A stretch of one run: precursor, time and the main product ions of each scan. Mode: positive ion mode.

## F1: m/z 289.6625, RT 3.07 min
81.0771 = 20 / 86.1031 = 87 / 104.1130 = 100 / 118.9271 = 23 / 125.0073 = 26 / 131.0105 = 28 / 136.9362 = 46 / 149.0171 = 23 / 154.9471 = 67 / 172.9568 = 51 / 180.9599 = 29 / 182.9413 = 20 / 184.0793 = 78 / 190.9681 = 35 / 199.9433 = 39 / 216.9802 = 52 / 240.0989 = 25 / 271.9845 = 23

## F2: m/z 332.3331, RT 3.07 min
91.0607 = 100 / 92.0648 = 7 / 240.2721 = 17 / 241.2757 = 2 / 330.3354 = 1 / 332.3321 = 37

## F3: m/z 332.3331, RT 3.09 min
81.0787 = 2 / 91.0610 = 100 / 92.0623 = 5 / 93.0736 = 2 / 129.0034 = 2 / 130.9838 = 1 / 154.9441 = 2 / 172.9542 = 2 / 184.1810 = 1 / 190.9648 = 1 / 203.9649 = 1 / 208.0679 = 1 / 210.9354 = 1 / 240.2703 = 22 / 241.2802 = 3 / 246.8993 = 2 / 272.8801 = 1 / 332.3312 = 11

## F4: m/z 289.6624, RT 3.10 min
86.1032 = 65 / 98.9898 = 16 / 102.0958 = 33 / 104.1131 = 100 / 125.0060 = 30 / 131.0056 = 44 / 136.9368 = 83 / 144.9834 = 15 / 149.0145 = 19 / 154.9469 = 63 / 172.9559 = 66 / 180.9641 = 18 / 184.0775 = 88 / 190.9663 = 71 / 198.9730 = 23 / 199.9438 = 28 / 216.9848 = 43 / 228.9810 = 29

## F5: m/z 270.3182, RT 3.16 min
81.0755 = 7 / 85.1085 = 7 / 86.1026 = 9 / 104.1141 = 8 / 112.9952 = 4 / 118.9251 = 38 / 136.9358 = 44 / 154.9481 = 62 / 158.9365 = 5 / 172.9556 = 85 / 174.9554 = 4 / 184.0713 = 5 / 190.9682 = 67 / 200.9872 = 9 / 213.9808 = 5 / 228.9849 = 9 / 229.9891 = 6 / 270.3190 = 100

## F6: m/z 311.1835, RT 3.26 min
81.0762 = 30 / 83.0918 = 34 / 86.1030 = 65 / 102.0968 = 41 / 104.1112 = 100 / 125.0068 = 67 / 172.9527 = 43 / 173.9248 = 41 / 184.0762 = 62 / 188.9495 = 30 / 190.9655 = 62 / 199.9640 = 34 / 201.9364 = 32 / 208.9391 = 42 / 231.9537 = 33 / 246.9484 = 31 / 256.0108 = 43 / 271.9851 = 57

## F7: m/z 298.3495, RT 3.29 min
81.0791 = 12 / 86.1037 = 8 / 95.0919 = 20 / 104.1122 = 34 / 112.9955 = 8 / 118.9248 = 25 / 123.0844 = 11 / 136.9352 = 52 / 154.9465 = 100 / 172.9556 = 52 / 184.0747 = 19 / 190.9670 = 42 / 194.9532 = 9 / 198.9669 = 11 / 210.9745 = 16 / 216.9829 = 13 / 228.9792 = 8 / 298.3469 = 24

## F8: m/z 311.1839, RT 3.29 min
86.1041 = 56 / 104.1127 = 69 / 108.0497 = 34 / 118.9252 = 39 / 123.0875 = 23 / 136.9371 = 100 / 172.9570 = 55 / 173.9233 = 29 / 174.9327 = 29 / 180.9600 = 36 / 184.0771 = 68 / 190.9691 = 31 / 199.9462 = 55 / 215.9553 = 43 / 217.9776 = 27 / 224.0016 = 26 / 228.9482 = 28 / 271.9853 = 39

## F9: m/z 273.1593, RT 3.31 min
83.0282 = 5 / 98.9860 = 4 / 102.9339 = 18 / 110.9823 = 5 / 113.9963 = 4 / 118.9247 = 33 / 136.9366 = 82 / 149.0207 = 6 / 154.9454 = 91 / 172.9569 = 54 / 172.9942 = 5 / 190.9667 = 100 / 192.9737 = 6 / 195.9787 = 5 / 197.9877 = 9 / 202.0267 = 6 / 208.9769 = 9 / 229.9879 = 8

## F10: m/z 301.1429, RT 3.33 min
86.1045 = 25 / 104.1114 = 59 / 112.9999 = 16 / 116.9904 = 14 / 125.0050 = 17 / 136.9358 = 96 / 149.0137 = 20 / 154.9453 = 60 / 172.9566 = 100 / 174.9564 = 12 / 180.9611 = 19 / 184.0743 = 23 / 190.9649 = 70 / 210.9697 = 30 / 213.9573 = 13 / 246.9911 = 22 / 283.2775 = 12 / 301.1423 = 31

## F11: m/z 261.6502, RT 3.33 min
118.9247 = 25 / 121.9908 = 13 / 136.9372 = 63 / 154.9456 = 61 / 156.9842 = 11 / 169.0096 = 15 / 170.9144 = 12 / 172.9600 = 33 / 176.9510 = 18 / 190.9656 = 100 / 197.9894 = 10 / 198.8728 = 11 / 210.9814 = 27 / 217.0043 = 13 / 218.9078 = 11 / 226.9534 = 14 / 239.9434 = 13 / 246.1098 = 12

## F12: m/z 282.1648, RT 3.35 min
86.1030 = 40 / 104.1119 = 52 / 110.9799 = 15 / 118.9243 = 55 / 125.0067 = 19 / 131.0103 = 16 / 133.0864 = 16 / 136.9362 = 97 / 154.9462 = 100 / 172.9554 = 71 / 174.9892 = 18 / 175.9071 = 15 / 184.0758 = 48 / 190.9691 = 98 / 198.9692 = 20 / 210.9721 = 17 / 216.9831 = 15 / 228.9850 = 18

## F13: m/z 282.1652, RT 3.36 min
86.1028 = 55 / 104.1145 = 32 / 112.9961 = 22 / 118.9246 = 15 / 125.0045 = 23 / 131.0063 = 29 / 136.9359 = 56 / 139.0391 = 13 / 154.9469 = 86 / 172.9568 = 100 / 174.9583 = 14 / 184.0755 = 41 / 190.9635 = 48 / 192.9603 = 16 / 198.9690 = 26 / 208.9819 = 16 / 210.9262 = 19 / 216.9817 = 24

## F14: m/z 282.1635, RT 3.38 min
84.9658 = 22 / 86.1036 = 31 / 102.9288 = 18 / 104.1141 = 29 / 112.9960 = 27 / 118.9248 = 28 / 125.0031 = 35 / 136.9377 = 99 / 149.0164 = 21 / 154.9456 = 100 / 172.9571 = 81 / 174.9860 = 21 / 180.9646 = 22 / 184.0756 = 52 / 190.9662 = 66 / 198.9691 = 28 / 210.9695 = 18 / 216.9862 = 19

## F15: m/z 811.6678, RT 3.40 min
79.0630 = 1 / 86.1034 = 20 / 95.0920 = 1 / 104.1138 = 1 / 125.0052 = 14 / 184.0773 = 100 / 185.0795 = 6

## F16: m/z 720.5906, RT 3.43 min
86.1031 = 34 / 87.1079 = 2 / 95.0906 = 1 / 98.9911 = 1 / 104.1131 = 3 / 125.0050 = 25 / 184.0773 = 100 / 185.0790 = 6 / 720.5941 = 3

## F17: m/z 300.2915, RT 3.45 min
81.0776 = 23 / 85.1088 = 16 / 86.1009 = 9 / 95.0923 = 24 / 97.1057 = 9 / 104.1044 = 11 / 118.9248 = 11 / 131.0089 = 25 / 136.9357 = 90 / 154.9462 = 100 / 172.9574 = 62 / 174.9903 = 10 / 180.9605 = 10 / 184.0766 = 21 / 190.9672 = 45 / 246.9948 = 13 / 282.2821 = 16 / 300.2874 = 16

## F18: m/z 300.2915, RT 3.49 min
79.0599 = 14 / 81.0774 = 46 / 85.1082 = 24 / 86.1024 = 28 / 91.0587 = 17 / 104.1140 = 15 / 112.9967 = 15 / 118.9258 = 20 / 136.9380 = 73 / 154.9445 = 100 / 172.9161 = 14 / 172.9558 = 76 / 184.0804 = 24 / 190.9659 = 43 / 210.9704 = 24 / 282.2758 = 22 / 283.2632 = 27 / 300.2922 = 43

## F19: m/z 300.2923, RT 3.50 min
81.0757 = 33 / 83.0918 = 19 / 86.1045 = 32 / 95.0933 = 66 / 104.1157 = 41 / 115.9678 = 24 / 118.9275 = 64 / 131.0070 = 21 / 136.9384 = 65 / 154.9449 = 88 / 162.9362 = 18 / 172.9579 = 100 / 184.0780 = 28 / 190.9706 = 58 / 195.1248 = 18 / 228.9769 = 20 / 282.2829 = 18 / 300.2912 = 21

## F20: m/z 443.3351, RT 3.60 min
86.1027 = 6 / 88.0448 = 5 / 99.0123 = 4 / 105.0733 = 5 / 125.0140 = 5 / 154.9449 = 13 / 170.1947 = 4 / 172.9559 = 16 / 180.9612 = 4 / 190.9685 = 8 / 198.9714 = 8 / 208.9412 = 5 / 216.9846 = 11 / 228.9831 = 5 / 262.8540 = 4 / 337.2067 = 5 / 363.2108 = 5 / 443.3336 = 100

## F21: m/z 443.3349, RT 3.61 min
81.0767 = 9 / 86.1055 = 12 / 98.9887 = 9 / 112.9790 = 6 / 116.9915 = 7 / 125.0063 = 7 / 128.9916 = 7 / 136.9374 = 20 / 147.0007 = 6 / 154.9453 = 16 / 161.0034 = 6 / 162.9741 = 7 / 163.0215 = 7 / 172.9595 = 13 / 190.9663 = 12 / 199.9805 = 6 / 246.9847 = 6 / 443.3356 = 100

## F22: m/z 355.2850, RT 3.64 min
79.0640 = 12 / 81.0402 = 11 / 86.1034 = 11 / 95.0927 = 14 / 131.0051 = 8 / 154.9454 = 14 / 172.9564 = 13 / 173.0165 = 9 / 184.0744 = 19 / 184.9236 = 11 / 204.8959 = 9 / 205.9470 = 12 / 234.8943 = 8 / 247.0790 = 13 / 275.0883 = 9 / 304.8356 = 10 / 353.0707 = 10 / 355.2850 = 100

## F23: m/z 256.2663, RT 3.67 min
74.9457 = 6 / 79.0613 = 9 / 81.0779 = 11 / 84.9651 = 6 / 85.0097 = 6 / 88.0827 = 24 / 95.0903 = 7 / 97.0981 = 6 / 109.1070 = 7 / 111.0158 = 6 / 112.9282 = 7 / 116.1141 = 10 / 119.0918 = 6 / 136.9388 = 7 / 237.1082 = 7 / 252.9554 = 9 / 253.9617 = 6 / 256.2688 = 100

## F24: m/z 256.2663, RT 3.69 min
83.0946 = 5 / 88.0804 = 10 / 95.0935 = 6 / 101.9689 = 5 / 109.1084 = 7 / 115.9772 = 5 / 116.9927 = 4 / 118.9258 = 11 / 126.9597 = 4 / 136.9358 = 5 / 137.9518 = 6 / 157.9772 = 5 / 172.9601 = 4 / 190.9665 = 6 / 194.9606 = 5 / 210.9340 = 6 / 247.0839 = 9 / 256.2680 = 100

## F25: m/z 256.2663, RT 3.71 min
79.0608 = 19 / 88.0835 = 11 / 97.0705 = 15 / 99.0259 = 9 / 102.0979 = 7 / 119.0908 = 6 / 126.9751 = 7 / 130.1258 = 7 / 133.0504 = 7 / 136.9306 = 12 / 138.9785 = 7 / 161.0380 = 8 / 172.9504 = 7 / 198.8718 = 7 / 204.9433 = 11 / 215.8901 = 8 / 252.9542 = 28 / 256.2643 = 100

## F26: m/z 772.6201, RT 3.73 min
79.0632 = 1 / 85.1084 = 2 / 86.1031 = 21 / 93.0756 = 1 / 95.0919 = 2 / 98.9898 = 1 / 104.1124 = 2 / 125.0049 = 16 / 126.0604 = 1 / 184.0773 = 100 / 185.0565 = 1 / 185.0811 = 9 / 186.0820 = 1 / 772.6201 = 2

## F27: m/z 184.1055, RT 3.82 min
79.0615 = 80 / 80.0673 = 27 / 84.9690 = 20 / 91.0601 = 100 / 92.0641 = 20 / 93.0756 = 21 / 95.0920 = 19 / 97.9737 = 32 / 105.0086 = 23 / 105.0496 = 80 / 110.9783 = 21 / 116.9768 = 76 / 117.0752 = 29 / 118.9728 = 25 / 123.0174 = 33 / 128.9914 = 38 / 133.9942 = 26 / 139.0082 = 23

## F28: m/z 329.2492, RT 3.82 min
79.0611 = 74 / 81.0789 = 100 / 91.0606 = 64 / 92.0646 = 26 / 93.0758 = 86 / 105.0510 = 39 / 105.0753 = 26 / 107.0911 = 31 / 117.0743 = 71 / 119.0940 = 29 / 131.0921 = 67 / 133.1064 = 30 / 171.1226 = 35 / 172.9533 = 27 / 173.1365 = 34 / 175.1514 = 33 / 311.2987 = 36 / 329.2468 = 40

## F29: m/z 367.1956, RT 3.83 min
79.0640 = 31 / 81.0762 = 14 / 91.0601 = 24 / 92.9937 = 14 / 97.9739 = 30 / 98.9844 = 15 / 109.9493 = 14 / 123.0113 = 19 / 133.0389 = 16 / 141.0291 = 12 / 154.9438 = 17 / 165.0270 = 14 / 182.8403 = 14 / 219.0581 = 23 / 321.2386 = 17 / 339.0182 = 13 / 347.0269 = 13 / 367.1989 = 100

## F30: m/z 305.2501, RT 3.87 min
79.0620 = 91 / 81.0775 = 85 / 91.0616 = 87 / 93.0762 = 100 / 95.0548 = 31 / 95.0912 = 45 / 105.0506 = 25 / 105.0770 = 68 / 107.0910 = 62 / 117.0779 = 26 / 119.0900 = 27 / 121.1064 = 81 / 131.0922 = 27 / 133.1078 = 40 / 135.1221 = 34 / 145.1081 = 24 / 221.1543 = 34 / 305.2506 = 48

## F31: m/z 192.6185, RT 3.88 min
79.0636 = 100 / 81.0778 = 55 / 91.0613 = 25 / 95.0565 = 18 / 95.0895 = 18 / 97.9736 = 19 / 104.0351 = 16 / 110.9791 = 18 / 123.0438 = 30 / 130.0519 = 23 / 133.9916 = 23 / 135.0515 = 24 / 140.0133 = 21 / 144.0484 = 18 / 171.0388 = 22 / 175.0313 = 42 / 177.0623 = 24 / 189.0491 = 38

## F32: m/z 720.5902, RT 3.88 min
86.1034 = 19 / 98.9896 = 1 / 104.1144 = 2 / 125.0051 = 17 / 184.0775 = 100 / 185.0798 = 6 / 720.5889 = 3

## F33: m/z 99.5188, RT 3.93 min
74.9463 = 10 / 76.9362 = 5 / 79.0076 = 13 / 87.0104 = 12 / 88.0120 = 24 / 89.0087 = 16 / 97.0160 = 100 / 97.0363 = 24 / 98.0139 = 40

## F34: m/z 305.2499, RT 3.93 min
79.0631 = 100 / 81.0766 = 85 / 85.0726 = 27 / 91.0600 = 55 / 93.0777 = 45 / 95.0903 = 23 / 105.0762 = 38 / 107.0953 = 22 / 117.0743 = 23 / 119.0904 = 34 / 121.1084 = 20 / 131.0902 = 34 / 133.1094 = 31 / 172.9565 = 27 / 189.1281 = 18 / 221.1566 = 28 / 246.9918 = 18 / 305.2526 = 19

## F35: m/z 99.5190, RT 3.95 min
74.9457 = 16 / 79.0063 = 9 / 84.0063 = 8 / 88.0111 = 23 / 92.9529 = 19 / 97.0159 = 100

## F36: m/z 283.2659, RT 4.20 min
79.0612 = 100 / 81.0784 = 98 / 83.0927 = 33 / 85.1082 = 39 / 88.0463 = 30 / 91.0642 = 57 / 93.0790 = 48 / 95.0902 = 44 / 97.1083 = 49 / 105.0468 = 29 / 121.1066 = 28 / 128.9429 = 28 / 154.9469 = 32 / 172.9548 = 51 / 181.1604 = 41 / 190.9698 = 37 / 247.2368 = 30 / 277.0534 = 30

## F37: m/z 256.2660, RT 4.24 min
79.0605 = 19 / 83.0904 = 9 / 84.0886 = 12 / 88.0844 = 9 / 97.1079 = 9 / 102.9528 = 13 / 119.0893 = 8 / 152.0605 = 8 / 152.9835 = 9 / 179.0319 = 7 / 183.0252 = 7 / 204.9447 = 8 / 205.0307 = 12 / 210.9739 = 10 / 212.9290 = 7 / 216.9473 = 11 / 251.0360 = 10 / 256.2661 = 100

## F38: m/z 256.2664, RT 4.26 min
79.0601 = 9 / 81.0786 = 9 / 83.0931 = 30 / 84.0884 = 50 / 85.1082 = 6 / 92.9546 = 7 / 93.0760 = 6 / 98.1014 = 6 / 112.1184 = 6 / 112.9283 = 7 / 168.9294 = 6 / 191.0449 = 6 / 196.9363 = 8 / 213.9258 = 9 / 234.9124 = 8 / 238.2593 = 7 / 252.9550 = 7 / 256.2674 = 100

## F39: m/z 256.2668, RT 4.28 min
74.9792 = 6 / 79.0649 = 8 / 81.0777 = 12 / 83.0933 = 27 / 84.0871 = 55 / 93.0777 = 10 / 97.1038 = 6 / 98.0995 = 8 / 98.9798 = 6 / 112.1228 = 5 / 159.9931 = 7 / 172.0797 = 7 / 176.9497 = 6 / 212.1038 = 7 / 226.9543 = 5 / 238.2589 = 10 / 252.9484 = 12 / 256.2681 = 100

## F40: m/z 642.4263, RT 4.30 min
85.1075 = 6 / 87.0565 = 11 / 89.0654 = 32 / 133.0901 = 10 / 180.9659 = 6 / 184.0753 = 5 / 189.0428 = 5 / 190.9639 = 7 / 333.1909 = 7 / 377.2119 = 5 / 419.2336 = 6 / 421.2463 = 6 / 455.3440 = 5 / 501.3468 = 4 / 639.4168 = 8 / 639.9337 = 10 / 640.4372 = 8 / 642.4305 = 100

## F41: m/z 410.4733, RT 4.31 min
79.0614 = 2 / 81.0766 = 3 / 86.1024 = 11 / 98.9918 = 4 / 110.9796 = 4 / 125.0054 = 3 / 136.9389 = 3 / 146.9997 = 3 / 149.0260 = 2 / 154.9472 = 4 / 184.0762 = 6 / 190.9688 = 5 / 198.9726 = 3 / 216.9794 = 3 / 242.2866 = 4 / 337.2156 = 3 / 339.2263 = 7 / 410.4726 = 100

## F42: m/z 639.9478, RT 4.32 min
81.0768 = 18 / 85.1064 = 38 / 86.1034 = 31 / 89.0648 = 100 / 133.0918 = 31 / 136.9379 = 15 / 172.9538 = 15 / 177.1169 = 48 / 184.0775 = 75 / 251.0842 = 16 / 296.2017 = 13 / 321.1201 = 13 / 333.1874 = 31 / 377.2190 = 22 / 421.2312 = 18 / 479.2383 = 12 / 584.3660 = 14 / 613.3265 = 13

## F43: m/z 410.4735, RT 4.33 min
85.1087 = 4 / 86.1043 = 7 / 104.1131 = 4 / 113.0020 = 3 / 118.9283 = 5 / 136.9379 = 5 / 139.0383 = 3 / 154.9473 = 4 / 172.9572 = 8 / 186.2316 = 5 / 190.9675 = 4 / 216.9851 = 4 / 258.0429 = 4 / 321.2114 = 4 / 331.2216 = 7 / 339.2234 = 11 / 340.2227 = 5 / 410.4754 = 100

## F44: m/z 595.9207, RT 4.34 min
86.1032 = 53 / 87.0511 = 23 / 89.0663 = 100 / 104.1131 = 38 / 125.0048 = 19 / 133.0910 = 27 / 163.0366 = 13 / 177.1152 = 19 / 184.0784 = 72 / 228.9834 = 13 / 277.0978 = 12 / 289.1687 = 16 / 333.1917 = 14 / 339.2870 = 15 / 459.3311 = 14 / 593.3917 = 23 / 594.3941 = 17 / 595.9210 = 38

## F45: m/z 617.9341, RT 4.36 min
80.0635 = 20 / 85.1076 = 27 / 87.0513 = 45 / 89.0676 = 100 / 90.0687 = 16 / 133.0911 = 35 / 140.0649 = 13 / 177.1190 = 19 / 184.0751 = 42 / 232.9143 = 16 / 244.1702 = 14 / 283.0220 = 14 / 333.1902 = 16 / 377.2164 = 26 / 421.2357 = 27 / 435.2364 = 14 / 567.3002 = 19 / 607.4518 = 13

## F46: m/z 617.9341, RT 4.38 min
79.0628 = 11 / 81.0806 = 14 / 85.1077 = 20 / 87.0504 = 11 / 89.0666 = 100 / 133.0923 = 10 / 137.0191 = 10 / 146.1072 = 12 / 173.0699 = 10 / 177.1153 = 46 / 184.0787 = 12 / 185.0843 = 13 / 190.9646 = 16 / 198.9825 = 13 / 377.2218 = 10 / 408.2280 = 13 / 579.1974 = 13 / 595.3249 = 10

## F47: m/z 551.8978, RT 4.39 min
86.1006 = 25 / 87.0525 = 19 / 89.0661 = 100 / 118.9676 = 15 / 125.0063 = 25 / 133.0928 = 38 / 136.9348 = 19 / 181.0432 = 22 / 184.0779 = 25 / 190.1516 = 15 / 216.9765 = 22 / 221.1420 = 15 / 234.9558 = 15 / 251.0853 = 19 / 339.2193 = 24 / 417.3384 = 19 / 524.2689 = 19 / 543.3826 = 35

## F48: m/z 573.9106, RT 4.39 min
86.1020 = 19 / 89.0651 = 100 / 96.0531 = 17 / 124.0854 = 33 / 125.0041 = 22 / 133.0924 = 37 / 134.0669 = 18 / 175.0967 = 17 / 177.1167 = 56 / 181.0439 = 22 / 184.0840 = 23 / 207.0590 = 21 / 215.0332 = 18 / 377.2154 = 18 / 421.2460 = 24 / 425.2336 = 21 / 565.3962 = 24 / 571.9645 = 18

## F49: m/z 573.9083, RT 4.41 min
80.0631 = 35 / 81.0756 = 23 / 83.0914 = 29 / 85.1087 = 21 / 86.1035 = 38 / 87.0531 = 20 / 89.0662 = 100 / 133.0887 = 19 / 177.1173 = 35 / 184.0783 = 51 / 189.0474 = 27 / 309.2011 = 29 / 373.2285 = 29 / 419.2919 = 19 / 421.2441 = 30 / 563.9386 = 19 / 565.3783 = 21 / 573.9011 = 30

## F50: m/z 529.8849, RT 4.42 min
80.0617 = 47 / 83.0975 = 27 / 86.1041 = 55 / 87.0509 = 30 / 89.0683 = 100 / 98.9917 = 41 / 133.0941 = 26 / 144.0818 = 34 / 174.0271 = 23 / 216.9863 = 30 / 218.0980 = 25 / 236.2437 = 23 / 333.1803 = 24 / 335.1731 = 27 / 338.2371 = 24 / 342.3116 = 28 / 384.2503 = 27 / 518.9011 = 33

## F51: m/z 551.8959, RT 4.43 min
86.1024 = 72 / 89.0670 = 100 / 124.0886 = 32 / 125.0063 = 78 / 133.0901 = 38 / 159.0483 = 38 / 177.1160 = 69 / 184.0748 = 50 / 188.0886 = 33 / 190.9635 = 48 / 216.9845 = 40 / 276.1563 = 46 / 339.2296 = 32 / 417.7426 = 45 / 421.2472 = 42 / 532.3911 = 33 / 541.4047 = 32 / 551.8897 = 39

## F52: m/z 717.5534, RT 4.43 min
86.1034 = 21 / 87.1071 = 2 / 98.9902 = 1 / 104.1142 = 3 / 125.0052 = 19 / 184.0774 = 100 / 185.0802 = 3

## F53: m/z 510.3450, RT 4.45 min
79.0674 = 19 / 86.1042 = 76 / 87.0584 = 21 / 89.0647 = 61 / 125.0049 = 29 / 133.0907 = 26 / 172.9615 = 26 / 180.9617 = 31 / 184.0768 = 31 / 190.9703 = 43 / 207.0608 = 34 / 211.0681 = 18 / 213.9888 = 30 / 228.9870 = 19 / 331.2175 = 19 / 362.2588 = 19 / 425.3738 = 19 / 510.3492 = 100

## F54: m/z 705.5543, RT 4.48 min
86.1032 = 22 / 87.1068 = 1 / 98.9905 = 3 / 104.1127 = 5 / 125.0055 = 20 / 184.0773 = 100 / 185.0811 = 6 / 186.0858 = 1

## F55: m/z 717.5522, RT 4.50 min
86.1029 = 24 / 104.1128 = 2 / 125.0048 = 19 / 143.0160 = 1 / 184.0772 = 100 / 185.0796 = 5

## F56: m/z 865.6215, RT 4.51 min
85.1091 = 3 / 86.1029 = 11 / 87.1057 = 3 / 89.0673 = 7 / 91.0618 = 3 / 95.0909 = 3 / 104.1095 = 3 / 123.1219 = 4 / 125.0051 = 9 / 133.0912 = 3 / 146.9857 = 3 / 184.0362 = 3 / 184.0767 = 70 / 202.9790 = 3 / 250.2672 = 3 / 310.3103 = 2 / 558.9114 = 2 / 865.6218 = 100

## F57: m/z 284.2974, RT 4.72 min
83.0894 = 7 / 84.0882 = 47 / 96.0886 = 10 / 97.1108 = 7 / 98.1101 = 7 / 151.0725 = 8 / 155.9591 = 10 / 168.1824 = 9 / 186.9747 = 10 / 190.9715 = 9 / 196.1349 = 7 / 198.0200 = 6 / 204.0894 = 9 / 211.8809 = 7 / 243.0088 = 6 / 246.1247 = 7 / 266.2904 = 19 / 284.2967 = 100

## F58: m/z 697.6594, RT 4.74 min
81.0772 = 2 / 86.1032 = 24 / 87.1066 = 3 / 93.0746 = 2 / 95.0902 = 2 / 98.9897 = 2 / 104.1111 = 2 / 121.1103 = 1 / 125.0055 = 21 / 125.9978 = 2 / 146.9807 = 1 / 175.0251 = 1 / 184.0768 = 100 / 185.0816 = 1 / 360.3251 = 68 / 361.3291 = 14 / 362.3341 = 2 / 363.3021 = 2

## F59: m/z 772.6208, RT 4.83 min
83.0925 = 1 / 86.1032 = 23 / 87.1053 = 2 / 98.9899 = 1 / 104.1125 = 2 / 125.0051 = 15 / 184.0772 = 100 / 185.0797 = 6

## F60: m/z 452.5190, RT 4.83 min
86.1044 = 12 / 97.1089 = 5 / 100.9962 = 6 / 102.0944 = 4 / 136.9318 = 7 / 154.9444 = 6 / 187.0145 = 5 / 191.0061 = 7 / 206.0457 = 4 / 212.0690 = 5 / 215.7628 = 5 / 228.9846 = 8 / 299.0751 = 5 / 314.2251 = 6 / 316.9055 = 5 / 319.2210 = 5 / 366.9276 = 4 / 452.5182 = 100

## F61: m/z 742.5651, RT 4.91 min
86.1030 = 30 / 98.9902 = 1 / 104.1136 = 3 / 125.0047 = 15 / 143.0157 = 1 / 146.9880 = 2 / 184.0776 = 100 / 185.0799 = 5 / 558.4871 = 3 / 559.4899 = 1 / 603.5316 = 2 / 682.4846 = 3 / 683.4930 = 2 / 742.5659 = 2

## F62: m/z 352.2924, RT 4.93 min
79.0609 = 5 / 82.0713 = 21 / 86.1031 = 49 / 93.0779 = 5 / 94.0673 = 6 / 98.9919 = 48 / 104.1150 = 8 / 117.0022 = 6 / 124.1221 = 5 / 125.0057 = 71 / 143.0171 = 5 / 144.0232 = 7 / 166.0469 = 5 / 184.0772 = 100 / 186.0814 = 5 / 201.0480 = 5 / 264.2695 = 37 / 265.2731 = 21

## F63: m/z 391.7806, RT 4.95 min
79.0615 = 21 / 86.1048 = 53 / 104.1125 = 58 / 118.9276 = 25 / 125.0050 = 22 / 136.9358 = 69 / 154.9514 = 40 / 162.9458 = 32 / 172.9567 = 25 / 180.9589 = 65 / 184.0764 = 54 / 190.9622 = 26 / 198.9708 = 100 / 216.9825 = 96 / 264.2696 = 42 / 330.2403 = 21 / 371.2634 = 25 / 380.2684 = 22

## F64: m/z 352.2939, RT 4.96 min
79.0607 = 6 / 80.0569 = 3 / 81.0760 = 4 / 82.0715 = 17 / 83.0761 = 4 / 86.1035 = 53 / 98.9914 = 15 / 104.1144 = 6 / 105.0384 = 4 / 118.9243 = 4 / 125.0047 = 43 / 166.0694 = 4 / 184.0765 = 100 / 236.2344 = 4 / 256.2585 = 4 / 264.2698 = 43 / 265.2774 = 6 / 265.2979 = 3

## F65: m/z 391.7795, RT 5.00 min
86.1022 = 18 / 91.0589 = 15 / 104.1130 = 49 / 118.9249 = 20 / 136.9332 = 24 / 154.9454 = 28 / 162.9528 = 25 / 162.9991 = 18 / 172.9590 = 25 / 180.9612 = 54 / 184.0773 = 27 / 190.9613 = 32 / 198.9723 = 36 / 216.9803 = 100 / 258.0450 = 21 / 264.2724 = 35 / 362.2618 = 45 / 371.2619 = 22

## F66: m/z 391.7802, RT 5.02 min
83.0918 = 25 / 86.1039 = 84 / 104.1141 = 32 / 105.0513 = 64 / 109.1086 = 25 / 136.9356 = 100 / 154.9455 = 63 / 162.9541 = 74 / 172.9563 = 63 / 180.9602 = 49 / 184.0747 = 54 / 190.9616 = 31 / 198.9727 = 93 / 216.9792 = 91 / 264.2695 = 43 / 362.2635 = 44 / 371.2661 = 56 / 371.7793 = 24

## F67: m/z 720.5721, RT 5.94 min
79.0619 = 4 / 81.0776 = 4 / 83.0927 = 2 / 86.1031 = 24 / 87.1071 = 3 / 91.0610 = 4 / 93.0774 = 3 / 95.0924 = 4 / 104.1142 = 2 / 105.0766 = 2 / 107.0931 = 2 / 119.0925 = 2 / 125.0053 = 18 / 184.0776 = 100 / 185.0794 = 6 / 266.2879 = 2 / 361.2761 = 3 / 577.5208 = 2

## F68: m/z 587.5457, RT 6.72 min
80.0307 = 6 / 98.0871 = 5 / 105.0775 = 5 / 111.1208 = 13 / 130.1143 = 6 / 148.1173 = 8 / 262.2562 = 5 / 268.2851 = 6 / 282.2829 = 18 / 283.2792 = 10 / 304.2963 = 5 / 311.2582 = 6 / 311.3135 = 5 / 346.2150 = 6 / 352.2194 = 5 / 468.0977 = 8 / 585.5293 = 5 / 587.5526 = 100

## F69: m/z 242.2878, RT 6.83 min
85.1087 = 5 / 93.0514 = 8 / 111.0438 = 4 / 113.0172 = 7 / 129.0521 = 7 / 129.0709 = 7 / 133.0369 = 10 / 145.0484 = 10 / 199.1372 = 5 / 208.1378 = 8 / 242.2874 = 100

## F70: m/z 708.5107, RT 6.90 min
83.0918 = 11 / 87.1043 = 11 / 184.0768 = 36 / 251.0473 = 26 / 264.2736 = 27 / 327.0815 = 63 / 328.0889 = 21 / 383.1413 = 75 / 384.1421 = 17 / 439.2042 = 86 / 440.2051 = 18 / 495.2643 = 100 / 496.2677 = 28 / 551.3268 = 44 / 552.3292 = 10 / 607.3857 = 44 / 608.3936 = 16 / 663.4565 = 27

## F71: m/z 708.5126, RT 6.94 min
91.0602 = 10 / 147.1217 = 21 / 251.0488 = 46 / 327.0798 = 100 / 328.0840 = 24 / 383.1423 = 96 / 384.1454 = 19 / 439.2054 = 78 / 440.2077 = 19 / 495.2675 = 96 / 496.2724 = 35 / 551.3272 = 52 / 552.3339 = 17 / 607.3906 = 53 / 608.3949 = 24 / 663.4542 = 42 / 664.4571 = 16 / 708.5125 = 12

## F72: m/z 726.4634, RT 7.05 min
79.0615 = 6 / 81.0762 = 7 / 83.0918 = 10 / 86.1030 = 5 / 87.0510 = 6 / 91.0610 = 3 / 93.0754 = 7 / 95.0930 = 6 / 97.1078 = 3 / 120.9701 = 3 / 121.1066 = 5 / 135.1219 = 5 / 184.0772 = 7 / 339.2908 = 5 / 685.3644 = 4 / 685.4351 = 100 / 686.4399 = 41 / 687.4382 = 5

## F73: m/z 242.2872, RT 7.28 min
85.1095 = 15 / 95.0219 = 6 / 102.0992 = 7 / 111.0410 = 12 / 122.0642 = 9 / 129.0548 = 13 / 131.0229 = 13 / 145.0463 = 7 / 151.0360 = 9 / 153.0506 = 6 / 155.0835 = 6 / 194.1874 = 7 / 199.2294 = 6 / 225.1230 = 5 / 242.2879 = 100

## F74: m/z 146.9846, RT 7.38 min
80.9487 = 10 / 92.9370 = 6 / 103.9583 = 5 / 122.9794 = 17 / 123.9703 = 100 / 124.9736 = 6 / 133.9640 = 25

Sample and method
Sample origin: Mus musculus
Acquired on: impact
Extract: organic (dichloromethane:methanol 3:1)
Time: 8 weeks post-infection
Treatment: Leishmania major infection
Material: ear tissue, lesion-adjacent edge or matched edge
Data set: Leishmania major ear infection Apr 2017
Keywords: cutaneous leishmaniasis, ear
